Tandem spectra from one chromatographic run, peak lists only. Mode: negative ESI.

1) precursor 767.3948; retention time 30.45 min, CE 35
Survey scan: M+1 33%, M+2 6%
<m_z>749.366 680.485 705.467 533.344 551.525 423.367 489.390 652.491 602.291 737.521 450.343 719.429 505.442 608.561 590.366 723.479 490.451 662.192 558.428 422.475 607.509 638.628 750.437 391.466 732.327 731.438 546.373 308.299</m_z>
<rel>100 64 57 35 33 28 16 15 12 12 11 11 9 9 8 6 6 5 5 5 5 3 3 2 2 1 1 1</rel>

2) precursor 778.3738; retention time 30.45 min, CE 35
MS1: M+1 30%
<m_z>734.379 585.456 760.341 748.487 704.391 691.383 629.375 690.383 647.416 716.440 673.393 628.610 660.506 646.529 408.427 747.711 730.457 686.524 635.336 603.304 486.395</m_z>
<rel>100 25 24 19 19 17 14 10 10 7 6 5 4 3 2 1 1 1 1 1 1</rel>

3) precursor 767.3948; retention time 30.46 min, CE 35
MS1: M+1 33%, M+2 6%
<m_z>749.401 750.393 680.409 705.461 533.339 551.496 423.376 706.517 681.443 652.497 534.396 489.402 490.440 552.524 602.361 450.390 608.489 737.429 505.406 719.406 653.456 424.496 723.414 724.542 590.325 603.381 738.530 720.441</m_z>
<rel>100 75 57 49 39 33 32 31 30 19 18 15 14 12 12 11 11 10 10 9 9 8 7 7 7 6 6 5</rel>

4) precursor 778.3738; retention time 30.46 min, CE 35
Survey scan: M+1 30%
<m_z>735.399 734.426 691.373 748.432 761.453 585.305 760.550 586.427 705.459 692.414 629.303 749.549 704.466 647.372 690.505 630.372 648.414 673.443 717.519 660.473 716.346 769.682 674.472 661.485 408.428 686.246 513.305 628.271</m_z>
<rel>100 97 27 22 20 18 16 15 15 14 14 14 12 12 11 11 9 5 5 4 4 4 3 3 3 2 2 2</rel>

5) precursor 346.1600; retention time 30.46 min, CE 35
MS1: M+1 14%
<m_z>328.142 298.234 215.100 310.127 127.980 301.221 241.203 223.176 316.269 302.295 217.050 185.068 167.058 315.327 103.984 197.116 179.055</m_z>
<rel>100 31 19 15 14 12 5 5 4 3 3 3 2 2 2 2 1</rel>

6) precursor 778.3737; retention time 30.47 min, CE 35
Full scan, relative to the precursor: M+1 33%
<m_z>734.376 748.480 585.341 760.432 704.421 691.453 629.399 690.396 647.502 673.409 716.502 628.470 660.398 759.441 408.314 769.376 646.399 747.666 635.371 617.543 686.521 603.504 587.353</m_z>
<rel>100 21 20 18 18 16 14 10 10 7 5 5 4 3 2 2 2 2 2 1 1 1 1</rel>

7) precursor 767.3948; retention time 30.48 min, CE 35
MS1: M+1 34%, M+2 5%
<m_z>750.402 706.550 749.379 681.495 680.445 423.338 534.420 705.497 533.296 552.444 551.380 424.352 652.397 490.402 653.438 738.484 489.453 720.564 724.562 450.386 506.345 603.310 602.353 505.382 591.375 723.469 451.441 608.534</m_z>
<rel>100 48 43 43 33 24 24 22 21 21 15 15 12 10 10 9 9 8 7 7 7 7 7 6 6 6 6 5</rel>

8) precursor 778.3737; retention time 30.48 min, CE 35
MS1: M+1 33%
<m_z>734.387 735.413 748.380 691.420 760.514 585.375 629.441 704.476 586.384 761.417 749.460 692.488 647.450 705.491 690.457 630.407 673.381 648.414 674.440 716.355 628.539 769.770 717.463 660.319 661.398 408.372 646.669 611.285</m_z>
<rel>100 76 25 24 20 18 16 15 15 14 14 12 12 11 9 9 8 7 5 4 4 4 4 3 3 3 1 1</rel>

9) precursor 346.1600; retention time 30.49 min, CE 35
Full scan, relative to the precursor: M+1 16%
<m_z>328.188 298.173 215.115 128.006 310.182 241.182 301.220 223.169 316.221 103.982 302.188 185.013 327.272 217.011 266.238 197.026 179.067 284.304</m_z>
<rel>100 29 21 19 15 9 7 6 4 3 3 2 2 2 2 2 2 1</rel>

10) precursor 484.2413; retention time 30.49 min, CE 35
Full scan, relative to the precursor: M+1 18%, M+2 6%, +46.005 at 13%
<m_z>369.285 368.309 440.431 466.407 355.265 184.110 454.381 256.254 185.176 338.419</m_z>
<rel>100 21 11 4 3 3 2 2 1 1</rel>

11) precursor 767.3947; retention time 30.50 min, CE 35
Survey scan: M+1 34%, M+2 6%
<m_z>749.440 750.410 680.426 705.482 533.331 681.560 706.519 423.429 551.449 489.430 534.455 737.458 490.449 652.433 552.513 602.369 738.497 450.435 505.396 719.380 424.490 653.418 590.353 723.494 603.364 720.436 724.396 451.481</m_z>
<rel>100 80 53 45 43 36 31 28 28 16 15 14 13 13 11 10 9 9 9 9 8 7 7 7 6 6 5 5</rel>

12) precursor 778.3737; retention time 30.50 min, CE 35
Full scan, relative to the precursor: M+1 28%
<m_z>734.434 735.385 691.402 585.363 748.364 760.437 629.381 761.350 749.456 704.412 586.388 692.535 705.483 647.458 630.347 690.423 648.494 673.364 674.487 661.504 717.393 716.339 769.817 660.443 408.381 628.431 603.384 646.480</m_z>
<rel>100 74 22 20 20 18 16 15 14 14 14 13 12 11 10 7 7 6 4 4 4 4 3 3 3 2 2 2</rel>

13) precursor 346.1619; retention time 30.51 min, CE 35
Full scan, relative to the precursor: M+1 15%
<m_z>328.185 298.273 127.954 215.042 310.216 301.174 241.096 223.185 103.989 316.223 185.098 217.161 197.091 302.249 167.112 179.086 284.277 266.275</m_z>
<rel>100 30 21 18 14 8 6 6 4 3 2 2 2 2 1 1 1 1</rel>

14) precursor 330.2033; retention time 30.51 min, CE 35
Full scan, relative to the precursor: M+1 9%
<m_z>300.243 243.166 312.295 268.226 286.357 198.188 199.054 225.276 223.137 130.110 103.932 285.736 127.920 180.004 229.217</m_z>
<rel>100 24 22 11 10 10 4 4 4 3 3 3 2 1 1</rel>

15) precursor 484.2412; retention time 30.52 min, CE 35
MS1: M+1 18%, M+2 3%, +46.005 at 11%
<m_z>369.301 368.354 440.369 466.278 355.234 185.105 256.059 183.945 227.127</m_z>
<rel>100 25 12 6 3 2 2 1 1</rel>

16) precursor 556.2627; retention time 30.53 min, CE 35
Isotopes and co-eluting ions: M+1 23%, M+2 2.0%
<m_z>538.305 427.292 409.246 537.418 520.280 511.320 512.339 494.437 298.207 476.311 372.244 239.168 454.268 257.205 441.342 365.307 436.422 526.358 440.305 241.231</m_z>
<rel>100 32 32 22 11 11 7 4 3 3 2 2 2 2 2 2 2 1 1 1</rel>

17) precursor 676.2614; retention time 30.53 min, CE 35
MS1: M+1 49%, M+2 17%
<m_z>632.285 658.288 614.273 657.400 659.354 615.402 382.193 461.244 417.267 640.383 645.423 346.290 588.435 400.354 399.261 386.131</m_z>
<rel>100 31 29 19 7 6 4 3 2 2 1 1 1 1 1 1</rel>

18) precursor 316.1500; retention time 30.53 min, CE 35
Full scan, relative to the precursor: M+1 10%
<m_z>298.172 223.073 185.091 272.204 128.035 130.004 281.248</m_z>
<rel>100 18 10 6 6 2 1</rel>

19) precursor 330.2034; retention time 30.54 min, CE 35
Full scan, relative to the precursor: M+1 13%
<m_z>300.235 312.281 243.268 286.347 268.289 199.068 223.135 198.125 104.003 225.147 130.048 128.031</m_z>
<rel>100 27 23 11 10 4 4 3 3 3 2 1</rel>

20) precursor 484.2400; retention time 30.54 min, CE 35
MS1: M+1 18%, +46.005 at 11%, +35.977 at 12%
<m_z>369.331 368.326 440.446 466.341 355.295 256.314 184.119 185.156 338.275 454.398</m_z>
<rel>100 17 9 8 4 2 2 2 1 1</rel>

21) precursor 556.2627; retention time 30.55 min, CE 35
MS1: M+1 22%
<m_z>538.298 427.226 409.358 537.291 520.311 511.327 512.395 298.290 476.319 372.274 365.374 494.417 280.171 454.318 408.755 526.447 441.389 493.321 546.358 525.370 436.342 439.465</m_z>
<rel>100 41 28 16 12 11 7 4 3 3 2 2 2 2 2 2 2 2 1 1 1 1</rel>

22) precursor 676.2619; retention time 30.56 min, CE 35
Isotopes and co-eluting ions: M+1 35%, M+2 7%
<m_z>632.350 658.337 614.311 657.505 615.274 659.351 382.133 417.222 346.208 461.131 645.312 640.355 570.424</m_z>
<rel>100 32 30 17 8 6 4 2 2 2 1 1 1</rel>

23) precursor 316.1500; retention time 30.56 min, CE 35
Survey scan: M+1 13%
<m_z>298.239 223.179 185.073 127.940 272.284 130.066 299.145 281.303</m_z>
<rel>100 22 11 6 4 2 1 1</rel>

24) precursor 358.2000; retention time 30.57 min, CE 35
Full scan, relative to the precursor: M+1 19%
<m_z>243.252 242.182 314.262 114.957 340.276 131.978 225.277 268.152 339.242 152.865 145.023 224.184 166.908 129.157 152.018 130.084 229.208 170.063 113.918</m_z>
<rel>100 88 35 9 7 7 4 4 4 3 3 2 2 2 2 2 1 1 1</rel>

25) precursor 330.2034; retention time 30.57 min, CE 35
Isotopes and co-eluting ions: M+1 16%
<m_z>300.204 243.196 312.259 268.320 286.284 225.251 199.011 198.127 103.966 223.242 256.306</m_z>
<rel>100 22 17 9 8 4 2 2 2 2 1</rel>

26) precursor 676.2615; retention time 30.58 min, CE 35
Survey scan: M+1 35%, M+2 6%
<m_z>632.275 614.320 658.348 657.480 615.337 659.345 382.283 417.216 461.176 386.229 588.269 400.313 399.222 346.347</m_z>
<rel>100 29 27 16 8 5 3 2 2 1 1 1 1 1</rel>

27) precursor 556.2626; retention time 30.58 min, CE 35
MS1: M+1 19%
<m_z>538.336 409.361 427.311 537.309 511.374 520.273 512.439 298.246 426.451 476.414 372.230 494.429 526.396 441.371 493.439 280.185 365.298 440.676 257.102 454.347 436.412 242.203</m_z>
<rel>100 34 34 13 12 11 9 4 4 3 3 2 2 2 1 1 1 1 1 1 1 1</rel>

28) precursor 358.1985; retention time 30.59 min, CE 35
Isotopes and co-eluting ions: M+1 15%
<m_z>243.250 242.183 314.256 340.290 313.263 115.030 132.051 225.107 268.191 152.994 152.067 224.114 228.235 211.130 145.061 129.139 295.988</m_z>
<rel>100 92 39 6 6 5 4 3 3 2 2 2 1 1 1 1 1</rel>

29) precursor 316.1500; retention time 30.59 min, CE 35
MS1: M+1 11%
<m_z>298.169 223.157 185.070 272.331 127.920 130.027 241.196 281.251 299.272</m_z>
<rel>100 19 8 4 4 2 2 1 1</rel>

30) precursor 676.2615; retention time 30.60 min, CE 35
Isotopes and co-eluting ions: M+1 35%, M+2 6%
<m_z>632.332 659.309 633.344 658.300 614.368 615.344 382.199 660.283 417.319 461.282 616.361 426.335 641.404 400.231 576.449 346.284 399.164</m_z>
<rel>100 46 39 33 26 20 4 3 3 3 3 2 2 1 1 1 1</rel>

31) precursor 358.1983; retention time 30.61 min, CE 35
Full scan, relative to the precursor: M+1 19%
<m_z>243.161 242.255 314.257 340.270 114.898 313.392 132.018 225.218 339.260 153.055 268.224 224.228 144.950 228.229</m_z>
<rel>100 99 41 7 6 4 4 3 2 2 2 1 1 1</rel>

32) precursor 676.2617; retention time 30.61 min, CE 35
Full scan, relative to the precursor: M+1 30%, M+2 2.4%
<m_z>632.299 659.304 633.399 658.311 614.324 615.345 426.172 461.307 382.317 616.428 417.293 660.218 641.316 346.246 400.215 386.336</m_z>
<rel>100 45 36 29 26 19 3 3 3 3 2 2 2 1 1 1</rel>

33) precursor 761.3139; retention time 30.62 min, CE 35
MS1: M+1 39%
<m_z>743.326 725.450 518.401 528.298 541.315</m_z>
<rel>100 5 4 2 1</rel>

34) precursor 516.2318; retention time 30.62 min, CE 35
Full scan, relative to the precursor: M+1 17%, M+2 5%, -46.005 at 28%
<m_z>471.330 498.315 472.365 497.508 485.394 486.413 385.335 387.363 453.332 454.343 426.298 468.289 287.101 400.242 386.457 357.433 369.252 413.094 370.354 401.366 325.193 480.347 257.172 499.301 242.114 367.232 428.280 355.315</m_z>
<rel>100 55 26 25 10 8 7 6 5 4 4 4 3 3 3 2 2 2 2 1 1 1 1 1 1 1 1 1</rel>

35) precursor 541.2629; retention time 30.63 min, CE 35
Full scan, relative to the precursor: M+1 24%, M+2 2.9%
<m_z>412.302 523.291 524.321 413.366 427.423 497.395 525.363 184.031 395.351 507.304 426.390 498.476 479.311 243.252 480.398 394.395 512.460 425.363 409.335 506.213 508.336 396.349 511.374</m_z>
<rel>100 53 35 23 12 7 5 4 4 4 3 2 2 2 2 2 2 2 2 1 1 1 1</rel>

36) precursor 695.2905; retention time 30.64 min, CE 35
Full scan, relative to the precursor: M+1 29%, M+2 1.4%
<m_z>677.326 659.289 633.438 576.331 558.323</m_z>
<rel>100 2 2 1 1</rel>

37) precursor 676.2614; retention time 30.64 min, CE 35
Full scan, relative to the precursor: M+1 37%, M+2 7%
<m_z>632.315 659.304 633.387 658.370 614.369 615.335 382.249 417.236 616.367 461.246 660.242 426.213 641.364 399.186 400.249 576.435 267.286 346.350 408.325 444.233</m_z>
<rel>100 44 36 33 25 20 4 3 3 3 3 3 2 2 2 1 1 1 1 1</rel>

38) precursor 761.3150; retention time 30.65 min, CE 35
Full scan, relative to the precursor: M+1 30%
<m_z>743.290 725.289 518.520 528.294 717.517 716.404</m_z>
<rel>100 6 3 3 1 1</rel>

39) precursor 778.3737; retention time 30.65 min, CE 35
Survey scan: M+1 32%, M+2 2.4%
<m_z>735.415 750.480 761.375 736.431 749.416 692.401 586.432 705.447 762.530 630.441 691.421 734.475 648.432 738.504 674.395 629.495 585.376 706.381 717.397 647.484 587.502 693.439 704.773 661.445 708.440 649.381 690.378 631.309</m_z>
<rel>100 45 27 24 20 18 18 14 12 12 11 10 8 6 6 6 5 5 5 4 4 3 3 3 2 2 2 2</rel>

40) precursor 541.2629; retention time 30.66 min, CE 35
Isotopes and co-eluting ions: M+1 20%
<m_z>412.256 523.253 524.276 413.374 427.333 497.374 183.964 525.342 498.498 395.288 243.216 479.408 480.403 394.432 507.405 506.339 409.323 462.423 512.385 444.362 511.229 425.347 426.154 508.437 355.273 242.306 185.081</m_z>
<rel>100 59 43 32 21 10 7 7 6 4 3 3 3 3 3 2 2 2 2 1 1 1 1 1 1 1 1</rel>

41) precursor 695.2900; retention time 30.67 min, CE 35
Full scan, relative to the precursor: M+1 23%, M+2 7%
<m_z>677.331 659.376 633.394 576.292 650.408 615.272</m_z>
<rel>100 2 2 1 1 1</rel>

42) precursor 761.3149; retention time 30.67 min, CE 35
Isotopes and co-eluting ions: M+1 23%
<m_z>743.156 518.515 716.417 717.485 752.762 645.203 632.578 370.210 474.339 583.166 638.694 505.167 701.345 732.768 726.511 730.796 725.212 646.578 656.230 538.876 350.277 707.242 628.568 478.528 452.495 719.571 530.672 673.267</m_z>
<rel>100 20 7 7 4 4 4 3 3 3 3 3 3 3 2 2 2 2 2 2 2 2 2 2 2 1 1 1</rel>

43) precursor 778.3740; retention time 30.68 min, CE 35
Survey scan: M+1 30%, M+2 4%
<m_z>735.354 750.437 761.441 736.510 586.448 692.445 749.416 762.397 705.415 630.390 691.418 648.424 738.479 706.387 674.455 585.321 717.410 693.454 629.427 587.411 631.492 708.418 661.456 647.500 748.681 646.481 649.423 690.433</m_z>
<rel>100 44 30 27 16 15 15 13 12 12 10 7 5 5 5 5 5 4 4 4 3 3 3 3 3 3 2 2</rel>

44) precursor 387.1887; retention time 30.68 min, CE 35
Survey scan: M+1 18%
<m_z>369.227 343.350 256.139 241.225 238.103 357.188 128.020 145.029 258.124 223.165 342.401 286.294 325.258 324.293</m_z>
<rel>100 34 23 20 8 8 8 4 2 2 2 1 1 1</rel>

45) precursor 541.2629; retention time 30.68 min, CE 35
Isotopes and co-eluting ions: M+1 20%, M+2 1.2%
<m_z>412.322 523.296 524.312 413.310 427.464 497.336 525.342 184.041 498.430 480.435 395.340 409.363 506.219 507.281 479.371 243.205 508.307 396.271 297.209 426.372 394.403 377.242 511.505 532.688 299.191 463.435</m_z>
<rel>100 61 34 21 18 11 7 6 4 3 3 3 3 3 3 2 2 2 1 1 1 1 1 1 1 1</rel>

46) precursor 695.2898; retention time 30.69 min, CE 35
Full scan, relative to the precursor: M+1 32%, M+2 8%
<m_z>677.379 676.776 633.380 659.435 576.381 558.271 651.470</m_z>
<rel>100 11 3 2 2 1 1</rel>

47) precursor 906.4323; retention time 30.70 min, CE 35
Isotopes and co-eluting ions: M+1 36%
<m_z>862.502 863.456 819.450 713.459 889.445 888.432 714.418 818.489 757.473 758.449 876.415 877.433 833.487 832.492 776.584 775.449 820.548 845.521 844.462 745.418 801.470 802.562 536.454 746.555 789.518 557.466 614.474 558.443</m_z>
<rel>100 88 17 12 12 12 11 11 9 8 7 7 6 6 6 6 6 5 5 3 3 3 3 2 2 2 1 1</rel>

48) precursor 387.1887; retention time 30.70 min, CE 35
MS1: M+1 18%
<m_z>369.201 343.246 256.090 241.233 128.030 238.171 357.366 144.985 258.242 127.133 286.275 325.387 324.363 342.155 259.262</m_z>
<rel>100 31 27 23 11 9 7 4 2 2 2 1 1 1 1</rel>

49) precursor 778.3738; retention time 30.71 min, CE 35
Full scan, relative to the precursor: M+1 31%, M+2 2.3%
<m_z>735.362 761.396 750.495 736.442 692.460 749.436 762.420 630.400 586.389 705.444 691.424 648.476 629.417 674.379 693.443 585.344 587.485 647.626 706.454 738.443 717.373 661.600 631.372 646.477 649.475 690.470 748.818 718.507</m_z>
<rel>100 39 30 29 20 18 15 14 14 12 9 7 6 6 4 4 4 4 4 4 4 3 2 2 2 2 2 2</rel>

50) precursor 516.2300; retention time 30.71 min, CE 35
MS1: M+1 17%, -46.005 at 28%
<m_z>498.237 472.381 385.164 471.323 486.376 468.231 257.220 287.152 387.321 454.263 485.429 367.194 480.389 355.302 506.828 357.429 426.280 210.144 400.267 369.268</m_z>
<rel>100 16 14 11 9 5 4 4 3 2 2 2 2 1 1 1 1 1 1 1</rel>

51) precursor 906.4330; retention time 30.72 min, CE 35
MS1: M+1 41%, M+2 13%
<m_z>862.417 818.463 713.491 888.425 832.520 757.317 876.556 819.491 844.430 775.495 745.510 887.500 536.343 788.484 801.457 557.451 662.363 614.471 763.511 731.483</m_z>
<rel>100 15 14 11 9 9 8 7 6 6 3 3 2 2 2 2 1 1 1 1</rel>

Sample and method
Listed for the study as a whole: food metagenome, blank sample
Mass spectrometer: LTQ-FT (Thermo Fisher Scientific)
Run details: food: Natto; organism: food metagenome
Title: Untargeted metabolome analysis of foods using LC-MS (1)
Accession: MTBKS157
